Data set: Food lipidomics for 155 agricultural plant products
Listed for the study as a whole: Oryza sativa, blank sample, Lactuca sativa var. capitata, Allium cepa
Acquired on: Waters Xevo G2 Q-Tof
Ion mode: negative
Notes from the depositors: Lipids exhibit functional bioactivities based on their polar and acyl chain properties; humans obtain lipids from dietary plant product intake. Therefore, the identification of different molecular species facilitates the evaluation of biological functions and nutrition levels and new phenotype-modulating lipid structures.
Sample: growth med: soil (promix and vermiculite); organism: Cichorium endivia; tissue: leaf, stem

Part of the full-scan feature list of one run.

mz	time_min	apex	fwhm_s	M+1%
322.715	1.00	2.6e2	4	-
255.826	1.01	3.0e2	2	-
160.845	1.01	2.3e2	2	-
132.867	1.01	2.6e2	3	-
341.049	1.01	2.5e2	2	-
180.927	1.02	1.5e2	2	-
132.873	1.03	2.7e2	2	-
162.836	1.03	2.8e2	2	-
180.921	1.03	2.1e2	2	-
142.883	1.03	2.0e2	2	-
100.931	1.03	1.6e2	2	-
180.843	1.03	5.8e2	2	-
134.866	1.03	3.5e2	2	-
194.084	1.04	2.2e2	2	-
324.716	1.04	1.8e2	1	-
210.949	1.05	5.3e2	5	-
144.877	1.05	5.2e2	2	-
109.044	1.05	2.9e2	2	-
162.842	1.06	4.8e2	2	-
134.866	1.06	3.7e2	1	-
577.266	1.06	3.6e2	4	-
184.949	1.06	2.0e2	2	-
187.862	1.06	2.3e2	2	-
155.871	1.06	1.5e2	2	-
100.935	1.07	2.5e2	2	-
695.454	1.08	3.3e2	1	-
261.893	1.08	2.7e2	3	-
195.806	1.08	1.7e2	2	-
189.855	1.08	1.7e2	2	-
132.868	1.08	2.6e2	2	-
255.823	1.08	2.1e2	4	-
671.470	1.08	3.1e2	2	-
160.847	1.08	2.9e2	1	-
318.717	1.08	1.6e2	2	-
142.887	1.09	1.6e2	4	-
148.052	1.10	1.5e2	1	-
197.813	1.11	3.1e2	2	-
206.972	1.11	2.3e2	2	-
144.882	1.11	2.9e2	1	-
322.711	1.11	2.2e2	3	-
723.331	1.11	1.8e2	1	-
255.820	1.12	2.7e2	3	-
141.870	1.12	2.4e2	2	-
158.973	1.13	5.4e2	1	-
132.868	1.13	3.1e2	1	-
106.040	1.13	1.7e2	1	-
697.489	1.13	1.6e2	2	-
320.720	1.14	3.1e2	3	-
277.179	1.14	2.1e2	1	-
142.881	1.14	1.8e2	2	-
162.838	1.15	5.6e2	2	-
671.463	1.15	2.0e2	2	-
130.041	1.15	2.2e2	1	-
210.948	1.16	5.8e2	5	-
252.999	1.16	2.6e2	7	-
695.461	1.16	2.5e2	1	-
693.440	1.16	2.0e2	1	-
100.934	1.16	2.0e2	2	-
257.823	1.16	1.8e2	4	-
189.857	1.16	2.0e2	1	-
182.923	1.16	1.6e2	2	-
137.012	1.17	2.3e2	3	-
261.896	1.18	3.3e2	4	-
162.841	1.19	4.6e2	1	-
696.462	1.19	1.5e2	1	-
322.715	1.20	3.5e2	2	-
100.933	1.20	3.6e2	3	-
341.052	1.20	3.1e2	3	-
676.361	1.20	2.5e2	2	-
221.844	1.21	5.2e2	5	-
255.823	1.21	2.8e2	2	-
295.043	1.21	2.2e2	4	-
167.880	1.21	1.6e2	2	-
320.719	1.21	2.4e2	3	-
160.841	1.21	3.7e2	3	-
132.865	1.21	2.0e2	1	-
739.356	1.22	2.2e2	2	-
322.712	1.22	2.8e2	2	-
100.937	1.22	1.9e2	3	-
723.367	1.23	3.2e2	3	-
713.330	1.23	3.4e2	3	-
671.470	1.23	2.4e2	3	-
712.350	1.23	1.5e2	2	-
178.981	1.24	1.8e2	2	-
141.870	1.24	1.8e2	2	-
711.335	1.24	5.3e2	8	-
255.822	1.25	5.5e2	2	-
256.959	1.25	4.2e2	1	-
739.353	1.26	3.9e2	2	-
738.362	1.26	4.8e2	8	-
676.360	1.26	3.7e2	3	-
162.840	1.27	2.4e2	3	-
137.014	1.27	2.6e2	2	-
195.812	1.27	2.0e2	6	-
160.845	1.28	2.3e2	4	-
712.334	1.28	2.0e2	2	-
311.167	1.28	5.0e2	2	-
712.351	1.28	1.7e2	2	-
109.040	1.30	5.1e2	3	-
252.995	1.31	4.1e2	2	-
773.323	1.31	2.7e2	4	-
106.041	1.31	2.2e2	2	-
210.947	1.31	1.7e2	1	-
178.976	1.31	1.6e2	3	-
713.329	1.32	1.6e2	1	-
257.821	1.33	2.9e2	7	-
723.374	1.33	2.6e2	1	-
322.717	1.33	4.1e2	4	-
739.370	1.33	2.4e2	2	-
137.011	1.33	1.7e2	2	-
676.371	1.34	5.0e2	2	-
835.359	1.34	1.8e2	2	-
100.933	1.34	4.3e2	1	-
311.168	1.34	4.0e2	1	-
210.950	1.34	3.8e2	4	-
137.027	1.34	2.1e2	1	-
693.453	1.34	2.0e2	1	-
297.868	1.34	1.5e2	1	-
178.981	1.35	2.1e2	4	-
723.367	1.35	5.5e2	2	-
158.977	1.35	2.0e2	1	-
180.840	1.36	6.6e2	9	-
320.717	1.36	3.4e2	3	-
474.263	1.37	4.2e2	1	-
507.274	1.37	2.2e2	1	-
695.475	1.37	3.7e2	1	-
712.352	1.37	2.1e2	3	-
257.822	1.38	2.1e2	1	-
261.897	1.39	2.6e2	2	-
255.822	1.40	2.1e2	4	-
162.837	1.40	2.4e2	5	-
695.473	1.41	3.1e2	1	-
320.720	1.41	2.2e2	1	-
158.977	1.41	2.0e2	3	-
195.811	1.42	4.1e2	6	-
210.947	1.42	3.3e2	3	-
256.959	1.42	1.8e2	2	-
257.819	1.42	4.2e2	3	-
197.804	1.42	3.6e2	3	-
293.180	1.43	3.2e2	2	-
197.810	1.43	3.9e2	7	-
130.042	1.43	2.0e2	2	-
299.869	1.43	1.8e2	2	-
144.883	1.44	2.7e2	5	-
693.456	1.44	2.5e2	2	-
299.004	1.44	1.7e2	4	-
160.841	1.44	2.6e2	1	-
671.464	1.44	2.3e2	2	-
259.817	1.44	2.2e2	2	-
162.843	1.44	2.2e2	2	-
221.843	1.45	5.2e2	2	-
261.893	1.45	3.4e2	2	-
134.866	1.45	2.8e2	3	-
322.718	1.46	1.9e2	2	-
255.823	1.46	2.5e2	4	-
687.239	1.47	2.4e2	3	-
252.995	1.47	2.1e2	2	-
134.036	1.47	1.6e2	3	-
598.332	1.48	2.2e2	3	-
278.225	1.49	2.6e2	3	-
602.332	1.49	2.2e2	3	-
676.153	1.50	4.2e2	11	-
253.002	1.51	3.3e2	3	-
839.499	1.51	2.2e2	4	-
167.882	1.51	1.8e2	3	-
178.981	1.51	1.8e2	4	-
641.170	1.52	2.1e2	4	-
195.811	1.53	3.2e2	4	-
602.198	1.53	1.7e2	3	-
325.185	1.54	5.6e2	5	-
132.870	1.54	3.4e2	4	-
221.843	1.54	3.3e2	2	-
677.367	1.54	3.0e2	3	-
324.711	1.54	1.5e2	6	-
604.206	1.55	2.2e2	8	-
695.464	1.55	1.6e2	3	-
515.319	1.56	2.9e2	4	-
611.281	1.56	2.5e2	11	-
552.291	1.57	5.2e2	6	-
564.333	1.57	2.8e2	8	-
674.155	1.58	4.2e2	7	-
602.200	1.58	2.7e2	3	-
160.841	1.58	2.7e2	5	-
640.166	1.59	6.2e2	5	-
603.210	1.59	4.0e2	7	-
583.265	1.59	2.2e2	7	-
206.976	1.59	2.1e2	6	-
605.203	1.59	1.8e2	6	-
447.254	1.60	5.8e2	5	-
573.337	1.60	3.9e2	4	-
613.234	1.60	3.9e2	5	-
100.931	1.60	3.8e2	6	-
485.284	1.60	3.1e2	5	26
562.319	1.60	2.3e2	4	-
162.837	1.60	1.6e2	4	-
158.976	1.61	4.6e2	10	-
674.136	1.62	2.9e2	5	-
199.806	1.63	2.3e2	4	-
134.989	1.63	1.5e2	3	-
477.290	1.64	2.8e2	3	-
